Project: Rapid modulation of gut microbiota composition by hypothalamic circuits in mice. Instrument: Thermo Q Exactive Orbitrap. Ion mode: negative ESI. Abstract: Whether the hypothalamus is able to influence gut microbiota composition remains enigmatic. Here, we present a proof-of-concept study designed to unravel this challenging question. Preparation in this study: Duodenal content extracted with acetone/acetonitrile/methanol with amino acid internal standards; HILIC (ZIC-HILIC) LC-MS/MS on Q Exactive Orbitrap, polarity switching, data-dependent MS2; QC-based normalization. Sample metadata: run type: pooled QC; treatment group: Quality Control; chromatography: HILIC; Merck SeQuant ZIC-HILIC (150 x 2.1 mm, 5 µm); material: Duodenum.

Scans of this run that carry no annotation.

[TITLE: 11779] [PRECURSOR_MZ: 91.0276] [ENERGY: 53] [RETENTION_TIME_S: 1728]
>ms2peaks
53.4763 / 80
69.1700 / 100
$$$$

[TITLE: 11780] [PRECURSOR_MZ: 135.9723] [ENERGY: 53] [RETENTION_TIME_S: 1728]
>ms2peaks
61.9883 / 100
65.0146 / 10
91.9926 / 15
135.9728 / 17
$$$$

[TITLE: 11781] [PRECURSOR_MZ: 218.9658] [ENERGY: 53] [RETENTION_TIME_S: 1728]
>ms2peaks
61.9883 / 100
68.9958 / 84
91.9898 / 13
148.0127 / 16
154.9484 / 16
$$$$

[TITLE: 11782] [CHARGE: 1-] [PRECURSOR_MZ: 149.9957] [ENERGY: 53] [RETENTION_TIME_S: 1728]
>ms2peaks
50.2285 / 72
52.7598 / 65
63.6571 / 68
68.6465 / 81
75.1374 / 72
75.9846 / 69
91.9914 / 100
147.7635 / 99
$$$$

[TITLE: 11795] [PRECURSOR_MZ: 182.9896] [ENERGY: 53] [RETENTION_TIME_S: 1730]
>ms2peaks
68.9959 / 100
112.9871 / 26
$$$$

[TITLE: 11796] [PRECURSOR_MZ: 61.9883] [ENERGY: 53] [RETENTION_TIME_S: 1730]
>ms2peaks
61.9884 / 100
$$$$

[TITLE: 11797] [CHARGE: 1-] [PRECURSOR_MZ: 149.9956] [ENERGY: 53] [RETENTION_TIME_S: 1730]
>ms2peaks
60.9985 / 36
106.0063 / 90
122.0009 / 48
132.0724 / 42
149.9964 / 100
$$$$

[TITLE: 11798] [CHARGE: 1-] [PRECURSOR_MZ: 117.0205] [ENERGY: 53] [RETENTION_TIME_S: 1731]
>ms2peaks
73.0296 / 100
91.9922 / 13
94.8773 / 13
99.9269 / 67
$$$$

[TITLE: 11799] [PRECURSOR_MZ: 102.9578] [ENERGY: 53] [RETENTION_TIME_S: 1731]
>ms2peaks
61.9883 / 100
66.8952 / 32
73.9418 / 37
91.9910 / 59
$$$$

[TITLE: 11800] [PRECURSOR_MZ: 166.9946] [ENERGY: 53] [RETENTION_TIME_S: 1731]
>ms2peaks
58.8527 / 15
65.8124 / 15
68.9958 / 100
91.9904 / 39
98.5525 / 17
103.6160 / 18
$$$$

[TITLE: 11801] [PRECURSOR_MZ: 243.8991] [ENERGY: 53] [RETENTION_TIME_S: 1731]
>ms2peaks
54.9174 / 8
61.9884 / 100
91.9899 / 14
93.1182 / 8
241.3005 / 9
$$$$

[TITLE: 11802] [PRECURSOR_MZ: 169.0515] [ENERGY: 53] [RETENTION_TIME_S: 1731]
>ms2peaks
79.9579 / 78
83.0146 / 100
85.0307 / 84
136.0360 / 81
$$$$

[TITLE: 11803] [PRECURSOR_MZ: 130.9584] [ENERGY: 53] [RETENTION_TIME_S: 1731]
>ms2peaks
51.2598 / 71
51.8862 / 72
65.4302 / 75
67.0184 / 87
73.5262 / 78
82.6511 / 86
112.0416 / 92
117.1270 / 100
$$$$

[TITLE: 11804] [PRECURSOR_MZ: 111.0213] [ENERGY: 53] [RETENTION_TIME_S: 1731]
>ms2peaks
63.9574 / 54
78.9598 / 73
91.9898 / 68
111.0213 / 100
$$$$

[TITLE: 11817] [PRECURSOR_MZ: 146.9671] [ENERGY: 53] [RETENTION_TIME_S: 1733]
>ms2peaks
61.9884 / 100
$$$$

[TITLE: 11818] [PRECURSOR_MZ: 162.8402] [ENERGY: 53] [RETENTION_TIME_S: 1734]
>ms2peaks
61.9884 / 96
91.9926 / 3
118.9942 / 4
162.8405 / 100
$$$$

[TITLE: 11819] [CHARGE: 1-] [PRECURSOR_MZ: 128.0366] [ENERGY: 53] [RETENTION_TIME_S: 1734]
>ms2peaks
51.1399 / 8
58.0917 / 10
60.7514 / 10
61.9926 / 8
73.3876 / 11
90.3685 / 11
106.2583 / 10
128.0370 / 100
$$$$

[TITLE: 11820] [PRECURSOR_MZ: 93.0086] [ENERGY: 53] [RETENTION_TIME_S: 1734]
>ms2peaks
61.0695 / 22
64.0068 / 22
65.0148 / 86
65.9988 / 41
93.0107 / 100
$$$$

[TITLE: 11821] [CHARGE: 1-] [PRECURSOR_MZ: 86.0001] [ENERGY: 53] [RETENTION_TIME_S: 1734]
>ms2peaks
57.5682 / 6
67.6525 / 8
82.1043 / 7
86.0003 / 100
$$$$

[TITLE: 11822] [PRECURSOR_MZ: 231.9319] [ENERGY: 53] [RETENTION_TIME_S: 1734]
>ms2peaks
55.0462 / 5
61.8950 / 3
61.9884 / 100
69.8801 / 4
99.9269 / 13
100.9338 / 4
104.8641 / 4
$$$$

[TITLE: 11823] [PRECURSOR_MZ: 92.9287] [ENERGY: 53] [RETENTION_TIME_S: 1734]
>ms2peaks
65.0146 / 73
65.9987 / 54
92.9288 / 100
$$$$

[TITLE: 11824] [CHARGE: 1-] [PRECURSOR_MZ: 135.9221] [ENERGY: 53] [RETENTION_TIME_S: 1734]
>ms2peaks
61.9883 / 100
65.0145 / 11
80.0641 / 9
91.9919 / 21
$$$$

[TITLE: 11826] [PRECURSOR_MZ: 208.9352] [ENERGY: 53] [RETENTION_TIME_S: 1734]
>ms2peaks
91.9912 / 100
138.8800 / 65
148.1543 / 53
202.7709 / 57
$$$$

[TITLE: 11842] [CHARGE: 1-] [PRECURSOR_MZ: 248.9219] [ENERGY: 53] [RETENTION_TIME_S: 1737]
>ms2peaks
61.9883 / 27
91.9739 / 15
91.9923 / 18
99.9270 / 100
114.0254 / 14
232.2265 / 17
$$$$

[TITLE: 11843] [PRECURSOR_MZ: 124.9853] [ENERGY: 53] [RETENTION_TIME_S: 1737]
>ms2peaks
51.1700 / 4
58.1600 / 4
60.1905 / 4
61.9884 / 100
68.7167 / 4
91.9897 / 5
96.9616 / 5
102.2334 / 4
103.4336 / 5
$$$$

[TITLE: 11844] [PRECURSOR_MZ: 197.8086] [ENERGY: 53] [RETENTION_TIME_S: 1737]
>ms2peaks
61.9885 / 100
68.9959 / 22
91.9876 / 22
113.0771 / 21
162.8403 / 95
197.8092 / 30
$$$$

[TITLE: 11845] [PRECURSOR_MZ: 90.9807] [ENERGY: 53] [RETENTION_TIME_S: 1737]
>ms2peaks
52.5002 / 80
66.3841 / 100
67.4362 / 78
76.3575 / 96
$$$$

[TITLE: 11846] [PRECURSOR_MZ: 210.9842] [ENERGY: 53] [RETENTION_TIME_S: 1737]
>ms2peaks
69.9783 / 79
74.1328 / 89
106.9313 / 100
107.4210 / 94
140.0115 / 81
175.3006 / 81
$$$$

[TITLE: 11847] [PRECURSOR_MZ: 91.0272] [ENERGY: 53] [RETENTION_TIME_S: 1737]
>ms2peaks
52.0895 / 87
59.6212 / 84
61.4694 / 81
65.5609 / 85
77.0924 / 86
80.0319 / 100
84.9810 / 91
$$$$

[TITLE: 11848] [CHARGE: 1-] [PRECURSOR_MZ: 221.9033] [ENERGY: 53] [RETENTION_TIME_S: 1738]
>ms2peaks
50.9624 / 57
55.0072 / 58
91.9934 / 100
112.0219 / 80
118.9012 / 86
155.0405 / 66
$$$$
